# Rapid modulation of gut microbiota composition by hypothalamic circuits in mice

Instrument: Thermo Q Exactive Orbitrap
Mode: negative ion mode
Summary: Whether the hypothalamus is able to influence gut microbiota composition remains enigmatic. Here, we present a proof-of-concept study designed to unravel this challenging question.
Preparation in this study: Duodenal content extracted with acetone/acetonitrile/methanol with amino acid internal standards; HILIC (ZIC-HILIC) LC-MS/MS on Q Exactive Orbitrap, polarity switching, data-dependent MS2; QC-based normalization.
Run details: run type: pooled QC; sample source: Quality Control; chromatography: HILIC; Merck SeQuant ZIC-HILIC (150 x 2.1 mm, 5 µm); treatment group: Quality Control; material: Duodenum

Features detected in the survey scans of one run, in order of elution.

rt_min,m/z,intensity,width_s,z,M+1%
11.52,71.0139,2.0e5,35,-,-
11.52,317.0106,9.9e4,19,-,-
11.52,124.0416,8.1e4,48,-,-
11.52,151.0628,7.9e4,35,-,-
11.52,296.9815,6.6e4,26,-,-
11.52,467.3014,5.7e4,35,-,-
11.52,327.2331,4.8e4,81,-,-
11.57,193.0361,3.5e5,19,-,-
11.57,135.0197,3.2e5,13,-,-
11.57,232.9315,1.9e5,13,-,-
11.57,144.0678,9.5e4,55,-,-
11.57,248.9218,6.1e4,16,-,-
11.57,99.0095,4.6e4,35,-,-
11.57,178.9780,4.4e4,38,-,-
11.57,141.0319,4.0e4,35,-,-
11.63,171.0787,5.5e4,122,-,-
11.63,222.0270,4.3e4,26,-,-
11.63,124.0164,4.1e4,20,-,-
11.63,450.2857,3.6e4,51,-,-
11.63,162.9835,3.2e4,38,-,-
11.68,189.0889,3.6e5,10,-,-
11.68,134.0505,2.9e5,26,-,-
11.68,396.0461,2.6e5,13,-,-
11.68,109.0420,6.0e4,80,-,-
11.68,181.0377,5.7e4,74,-,-
11.68,172.0988,3.8e4,45,-,-
11.68,248.0778,3.6e4,26,-,-
11.74,414.0434,1.3e5,19,-,-
11.79,90.9811,4.0e5,45,-,-
11.79,724.8747,3.3e5,10,-,-
11.79,102.9578,2.3e5,16,-,-
11.79,157.0128,2.0e5,19,-,-
11.79,127.0027,1.9e5,19,-,-
11.79,792.8619,1.7e5,10,-,-
11.79,84.9912,8.0e4,26,-,-
11.79,313.0985,3.1e4,42,-,-
11.79,194.0831,3.1e4,32,-,-
11.84,112.9837,5.9e5,13,-,-
11.84,281.0365,4.2e5,10,-,-
11.84,112.9805,1.7e5,19,-,-
11.84,391.0163,1.2e5,13,-,-
11.84,127.0527,6.3e4,29,-,-
11.90,323.0286,3.6e5,16,-,-
11.90,68.9939,4.4e4,64,-,-
11.90,261.0225,3.2e4,38,-,-
11.95,74.0249,2.4e5,19,-,-
11.95,121.0056,4.2e4,48,-,-
11.95,451.2701,2.5e4,48,-,-
12.00,115.0160,2.3e4,19,-,-
12.06,176.0307,5.2e5,13,-,-
12.06,193.0207,4.6e5,13,-,-
12.06,199.0344,4.1e5,13,-,-
12.06,113.0370,2.5e5,13,-,-
12.06,77.0287,1.6e5,16,-,-
12.06,114.0207,1.2e5,13,-,-
12.06,267.0208,1.1e5,13,-,-
12.06,307.9976,8.0e4,13,-,-
12.11,212.0419,4.1e5,13,-,-
12.11,131.0362,3.4e5,16,-,-
12.11,200.0184,2.4e5,19,-,-
12.11,185.0230,2.1e5,16,-,-
12.11,136.0385,1.4e5,10,-,-
12.11,217.0081,1.2e5,10,-,-
12.11,222.0186,8.3e4,16,-,-
12.11,151.0624,5.1e4,35,-,-
12.16,90.9817,3.8e5,35,-,-
12.16,75.0090,3.6e5,345,-,-
12.16,68.9958,3.1e5,19,-,-
12.16,222.0000,1.7e5,19,-,-
12.16,205.0287,1.6e5,16,-,-
12.16,227.0105,1.3e5,16,-,-
12.16,238.9944,1.1e5,19,-,-
12.16,289.9867,8.6e4,16,-,-
12.16,116.0730,5.0e4,16,-,-
12.16,73.9707,2.9e4,90,-,-
12.16,172.0990,2.7e4,39,-,-
12.22,174.0029,2.0e5,45,-,-
12.22,142.9828,1.4e5,42,-,-
12.22,294.9975,7.3e4,16,-,-
12.22,328.9638,5.5e4,19,-,-
12.22,138.0321,3.9e4,32,-,-
12.22,150.0363,3.3e4,16,-,-
12.22,194.9246,3.3e4,39,-,-
12.22,156.0064,3.3e4,68,-,-
12.22,122.9770,2.9e4,26,-,-
12.27,218.9639,4.5e5,42,-,-
12.27,316.9481,2.2e5,26,-,-
12.27,197.9638,1.2e5,36,-,-
12.27,169.0516,1.1e5,93,-,-
12.27,92.0107,9.1e4,55,-,-
12.27,219.9635,6.0e4,42,-,-
12.27,134.0505,5.8e4,77,-,-
12.27,229.0101,4.6e4,55,-,-
12.27,156.0677,4.4e4,26,-,-
12.27,296.9408,4.1e4,32,-,-
12.32,172.9588,3.1e5,48,-,-
12.32,182.9980,1.1e5,58,-,-
12.32,115.0414,4.8e4,52,-,-
12.32,154.9485,4.8e4,48,-,-
12.32,141.0318,3.8e4,29,-,-
12.32,170.9453,3.7e4,29,-,-
12.38,179.0571,3.1e5,19,-,-
12.38,435.1192,9.9e4,23,-,-
12.38,269.0877,8.9e4,23,-,-
12.38,90.9875,6.0e4,129,-,-
12.38,124.0085,4.9e4,71,-,-
12.38,125.0006,4.7e4,100,-,-
12.38,147.9641,4.1e4,32,-,-
12.38,332.9222,3.6e4,19,-,-
12.38,200.9536,3.4e4,19,-,-
12.38,61.9896,3.3e4,36,-,-
12.43,119.9483,1.4e5,36,-,-
12.43,265.9506,8.6e4,26,-,-
12.43,96.0100,8.5e4,48,-,-
12.43,262.9894,5.9e4,36,-,-
12.43,222.9844,5.7e4,23,-,-
12.43,121.9453,5.6e4,39,-,-
12.43,333.9384,5.5e4,19,-,-
12.43,93.0102,5.2e4,23,-,-
12.43,467.3015,5.2e4,318,-,-
12.43,238.9320,4.6e4,26,-,-
12.43,92.0351,4.5e4,32,-,-
12.43,347.0402,3.3e4,13,-,-
12.49,86.0001,3.6e5,96,-,-
12.49,91.0284,3.3e5,16,-,-
12.49,148.9713,8.0e4,52,-,-
12.49,243.0600,7.7e4,16,-,-
12.49,135.9722,7.1e4,77,-,-
12.49,203.0681,6.3e4,32,-,-
12.49,232.9250,6.2e4,36,-,-
12.49,326.9037,5.6e4,26,-,-
12.49,286.9118,5.4e4,29,-,-
12.49,104.9551,4.4e4,26,-,-
12.49,278.9300,4.4e4,42,-,-
12.49,185.0132,4.3e4,26,-,-
12.49,264.9343,4.3e4,58,-,-
12.49,213.9113,3.4e4,26,-,-
12.49,220.9612,3.3e4,29,-,-
12.49,168.9822,3.2e4,48,-,-
12.49,290.9709,3.1e4,19,-,-
12.49,124.0164,3.0e4,52,-,-
12.49,209.9348,3.0e4,36,-,-
12.54,175.0733,4.8e5,20,1,9
12.54,300.0492,1.5e5,16,-,-
12.54,201.0023,4.1e4,61,-,-
12.54,173.9585,3.6e4,26,-,-
12.54,174.0418,3.2e4,45,-,-
12.54,165.0567,3.2e4,36,-,-
12.54,183.0557,2.8e4,68,-,-
12.59,237.0843,5.5e5,10,-,-
12.59,91.0275,4.2e5,36,-,-
12.59,549.1661,2.6e5,16,-,-
12.59,208.9351,2.0e5,36,-,-
12.59,236.9536,1.0e5,23,-,-
12.59,313.9309,8.9e4,58,-,-
12.59,229.0058,6.6e4,16,-,-
12.59,144.9246,6.4e4,68,-,-
12.59,126.9063,5.6e4,84,-,-
12.59,139.0049,4.8e4,161,-,-
12.59,118.9053,4.1e4,32,-,-
12.59,304.1149,3.3e4,36,-,-
12.65,210.9322,9.2e4,29,-,-
12.65,237.9505,7.3e4,64,-,-
12.65,286.9507,6.3e4,32,-,-
12.65,173.0577,3.5e4,20,-,-
12.65,310.9321,3.2e4,29,-,-
12.70,148.0450,1.3e5,122,-,-
12.70,118.0061,4.9e4,58,-,-
12.76,90.9814,3.8e5,39,-,-
12.76,299.0262,2.4e5,13,-,-
12.76,350.0235,2.3e5,13,-,-
12.76,246.1095,2.0e5,19,-,-
12.76,78.9590,7.4e4,61,-,-
12.76,451.2685,6.9e4,13,-,-
12.81,68.9958,3.6e5,55,-,-
12.81,229.0125,3.9e4,16,-,-
12.81,423.2750,3.6e4,55,-,-
12.86,549.1658,4.1e5,13,1,22
12.86,566.1574,1.5e5,10,-,-
12.86,274.1043,1.2e5,10,-,-
12.86,617.1568,9.3e4,19,-,-
12.86,233.9359,3.4e4,42,-,-
12.92,175.0734,2.7e5,10,-,-
12.92,187.9426,1.8e5,48,-,-
12.92,84.0097,5.1e4,180,-,-
12.92,260.0888,3.7e4,19,-,-
12.97,205.0836,3.9e5,22,-,-
12.97,115.0050,3.2e5,71,-,-
12.97,133.0104,7.8e4,71,-,-
12.97,249.9423,5.2e4,35,-,-
12.97,188.9339,2.2e4,35,-,-
13.03,91.0278,3.8e5,16,-,-
13.03,131.0475,2.7e5,16,-,-
13.03,182.9863,2.4e5,26,-,-
13.03,232.9318,1.9e5,48,-,-
13.03,181.9482,1.8e5,32,-,-
13.03,216.9290,1.8e5,22,-,-
13.03,194.9472,1.5e5,29,-,-
13.03,116.9299,1.4e5,38,-,-
13.03,254.9265,1.0e5,26,-,-
